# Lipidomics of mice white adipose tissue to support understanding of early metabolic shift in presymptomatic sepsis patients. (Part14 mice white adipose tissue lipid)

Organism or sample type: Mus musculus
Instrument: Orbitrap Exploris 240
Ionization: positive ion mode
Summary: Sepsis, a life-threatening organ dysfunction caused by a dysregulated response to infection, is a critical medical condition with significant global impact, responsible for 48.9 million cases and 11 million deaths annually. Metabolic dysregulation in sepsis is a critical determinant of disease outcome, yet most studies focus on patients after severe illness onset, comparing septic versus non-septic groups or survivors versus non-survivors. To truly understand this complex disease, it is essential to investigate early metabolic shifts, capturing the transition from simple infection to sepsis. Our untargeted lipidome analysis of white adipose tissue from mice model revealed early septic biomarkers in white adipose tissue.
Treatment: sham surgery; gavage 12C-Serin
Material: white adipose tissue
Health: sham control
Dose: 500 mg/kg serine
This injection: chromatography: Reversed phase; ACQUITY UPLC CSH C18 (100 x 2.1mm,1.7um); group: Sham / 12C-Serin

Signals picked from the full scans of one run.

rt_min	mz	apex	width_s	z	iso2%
16.19	599.504	2.2e6	3	-	-
16.19	855.744	2.2e6	6	-	-
16.19	899.639	1.7e6	3	-	-
16.19	601.519	1.7e6	5	-	-
16.19	224.700	1.6e6	5	-	-
16.19	227.449	1.5e6	5	-	-
16.20	968.865	4.6e6	4	1	-
16.20	939.810	3.3e6	3	-	-
16.20	881.758	2.2e6	3	-	-
16.22	948.800	4.0e6	5	1	-
16.22	978.850	1.6e6	4	1	-
16.22	772.685	1.4e6	287	-	-
16.23	1484.452	7.7e5	3	-	-
16.23	1480.458	7.1e5	3	-	-
16.24	980.863	4.8e6	5	1	-
16.24	952.833	4.1e6	4	1	-
16.24	1425.392	3.3e6	4	1	91
16.24	966.847	2.6e6	5	1	-
16.24	808.740	2.5e6	4	1	22
16.24	1424.390	2.3e6	3	-	-
16.24	927.743	1.1e6	3	-	-
16.24	964.830	9.0e5	3	1	-
16.24	901.728	7.1e5	2	-	-
16.24	1286.849	6.7e5	3	2	-
16.24	943.717	5.6e5	3	1	-
16.25	929.757	4.1e6	4	1	23
16.25	945.730	2.0e6	3	1	-
16.25	782.722	7.1e5	5	-	-
16.25	1124.325	5.8e5	3	-	-
16.27	1100.312	6.9e6	3	-	-
16.27	936.288	2.2e6	3	2	-
16.27	223.064	5.0e5	11	-	-
16.28	839.710	3.5e6	5	1	19
16.28	876.801	2.1e6	5	-	-
16.29	890.816	4.1e6	5	1	17
16.29	855.684	1.5e6	5	1	23
16.30	881.699	4.2e6	4	1	23
16.31	891.741	6.4e6	5	1	20
16.32	943.852	4.8e6	5	1	-
16.32	907.715	3.3e6	5	1	26
16.32	950.816	2.8e6	9	1	-
16.32	955.773	8.0e5	6	1	24
16.32	1006.880	7.8e5	5	1	40
16.32	971.747	5.8e5	5	1	-
16.33	912.801	5.2e6	5	1	-
16.33	968.862	2.1e6	5	1	-
16.33	850.250	6.0e5	11	-	-
16.34	917.758	1.6e6	4	1	18
16.34	933.730	8.6e5	4	1	23
16.34	288.922	5.2e5	9	-	-
16.38	1137.321	4.5e6	3	-	-
16.38	871.846	1.1e6	3	-	-
16.39	829.798	7.6e6	4	1	16
16.39	869.700	6.8e6	4	1	22
16.39	827.710	6.0e6	4	1	17
16.39	843.684	2.5e6	3	1	-
16.39	885.861	1.7e6	4	-	-
16.39	857.829	6.4e5	3	-	-
16.40	864.802	6.6e6	3	1	19
16.40	973.798	3.9e6	3	2	-
16.41	796.739	2.0e6	4	-	-
16.41	797.741	1.8e6	3	-	-
16.42	895.716	7.4e6	9	1	35
16.42	704.213	1.0e6	3	-	-
16.42	389.397	9.6e5	13	-	-
16.43	575.504	3.0e6	5	-	-
16.43	218.950	1.3e6	5	-	-
16.43	218.944	8.3e5	5	-	-
16.44	915.817	4.6e6	4	-	-
16.44	601.519	3.9e6	3	1	-
16.44	203.086	3.0e6	7	-	-
16.44	218.700	1.7e6	5	-	-
16.44	577.519	1.5e6	5	-	-
16.44	227.451	1.5e6	5	-	-
16.44	225.203	1.3e6	5	-	-
16.44	1148.326	1.2e6	9	-	-
16.44	777.232	8.3e5	18	-	-
16.46	883.774	1.2e6	3	-	-
16.46	218.693	1.1e6	5	-	-
16.46	225.454	1.1e6	3	-	-
16.46	973.744	9.5e5	7	-	-
16.47	970.877	3.9e6	5	1	-
16.47	663.453	1.3e6	7	-	-
16.47	225.197	7.9e5	4	-	-
16.48	982.881	8.0e6	5	1	-
16.48	1174.331	2.7e6	3	2	-
16.49	1178.829	1.6e6	3	-	-
16.49	952.833	1.3e6	10	1	-
16.50	921.732	7.5e6	7	1	24
16.50	872.771	4.1e6	3	-	-
16.50	968.865	3.6e6	5	1	-
16.50	954.847	2.8e6	5	1	-
16.50	1222.344	1.4e6	2	-	-
16.50	1073.308	1.0e6	6	-	-
16.50	998.287	8.6e5	3	-	-
16.50	1146.327	8.3e5	6	-	-
16.50	870.755	7.6e5	3	-	-
16.50	703.215	6.0e5	64	-	-
16.50	925.271	5.0e5	11	-	-
16.51	931.773	3.1e6	4	1	-
16.51	947.746	1.6e6	5	1	35
16.51	950.816	6.6e5	5	1	-
16.52	1010.808	3.0e6	3	2	-
16.52	1010.307	1.4e6	3	-	-
16.53	810.754	9.4e5	8	1	17
16.53	288.922	5.1e5	11	-	-
16.56	836.770	5.8e6	4	1	17
16.56	892.832	2.6e6	4	1	17
16.56	841.726	1.9e6	4	1	21
16.56	857.700	7.4e5	4	1	24
16.56	866.817	5.0e5	7	1	23
16.57	867.741	5.1e6	5	1	21
16.57	919.852	3.9e6	5	1	8
16.57	883.715	2.3e6	5	1	24
16.58	1211.840	4.6e6	3	2	-
16.58	1211.340	1.9e6	3	-	-
16.59	914.817	7.0e6	5	1	-
16.59	893.757	6.4e6	5	1	20
16.59	945.867	4.7e6	5	1	9
16.59	909.731	3.2e6	5	1	30
16.59	919.773	2.6e6	5	1	20
16.60	970.880	2.6e6	5	1	-
16.60	935.746	1.4e6	5	1	26
16.61	898.784	8.5e5	3	1	-
16.63	1047.316	8.8e5	3	2	-
16.68	897.730	6.6e6	7	1	33
16.68	1248.350	1.3e6	3	2	-
16.69	855.742	7.7e6	5	1	14
16.69	871.716	2.2e6	5	1	-
16.69	603.534	1.5e6	5	1	-
16.69	776.232	1.0e6	34	-	-
16.69	700.597	6.2e5	9	-	-
16.69	468.389	5.7e5	5	-	-
16.69	700.629	5.2e5	7	-	-
16.70	577.519	2.0e6	4	-	-
16.70	877.894	1.9e6	4	-	-
16.70	877.715	1.6e6	3	-	-
16.70	225.707	6.6e5	4	-	-
16.70	219.203	6.2e5	5	-	-
16.70	778.232	6.0e5	32	-	-
16.70	219.454	5.8e5	4	-	-
16.71	203.086	1.8e6	5	-	-
16.71	628.195	1.0e6	34	-	-
16.71	950.760	9.6e5	8	-	-
16.71	850.251	6.6e5	34	1	-
16.71	1000.287	6.2e5	9	-	-
16.71	926.269	6.0e5	17	-	-
16.71	227.450	5.8e5	5	-	-
16.71	225.958	5.0e5	4	-	-
16.72	824.771	4.1e6	5	1	18
16.72	773.688	6.9e5	269	-	-
16.72	999.291	5.3e5	7	-	-
16.73	970.880	3.9e6	5	1	-
16.73	956.862	3.1e6	5	1	-
16.73	1084.828	1.6e6	3	2	-
16.73	966.734	7.0e5	7	-	-
16.75	933.789	4.1e6	5	1	20
16.75	954.849	2.6e6	4	1	-
16.75	949.756	1.7e6	7	-	-
16.75	975.757	6.7e5	6	-	-
16.75	223.064	5.1e5	93	-	-
16.76	923.747	6.9e6	7	1	27
16.77	1285.360	9.5e5	3	2	-
16.83	895.773	2.3e6	5	1	23
16.83	864.801	2.0e6	6	1	21
16.83	911.747	1.2e6	5	1	32
16.83	1121.836	1.0e6	3	2	-
16.83	869.757	9.6e5	5	1	22
16.85	890.817	5.5e6	5	1	-
16.85	1322.869	1.4e6	3	2	-
16.85	948.887	6.1e5	5	-	-
16.85	1322.369	5.2e5	3	-	-
16.86	916.832	3.2e6	6	1	-
16.86	942.845	5.1e5	4	-	-
16.87	921.788	1.5e6	6	1	19
16.87	973.899	1.2e6	6	-	-
16.87	937.762	6.8e5	6	-	-
16.92	1158.846	6.5e5	3	2	-
16.94	1359.878	9.7e5	3	2	-
16.96	972.896	2.1e6	5	1	40
16.96	951.778	1.8e6	6	1	30
16.97	934.879	6.3e6	5	1	20
16.97	986.911	4.8e6	5	1	30
16.97	946.880	4.8e6	5	1	25
16.97	883.773	3.9e6	5	1	18
16.97	925.762	3.9e6	5	1	25
16.97	935.804	3.5e6	5	1	23
16.97	920.865	2.0e6	5	1	24
16.97	958.878	1.8e6	5	1	-
16.97	899.746	1.6e6	5	1	25
16.98	956.864	2.3e6	4	1	-
16.98	852.802	1.3e6	4	1	19
16.98	1012.927	7.9e5	4	1	40
16.98	961.823	6.1e5	5	1	22
16.98	857.757	5.1e5	5	1	-
17.01	1396.888	6.2e5	4	2	-
17.10	918.847	6.8e5	5	1	-
17.22	932.864	1.2e6	5	1	28
17.22	988.927	6.2e5	5	1	26
17.22	937.820	6.0e5	5	1	23
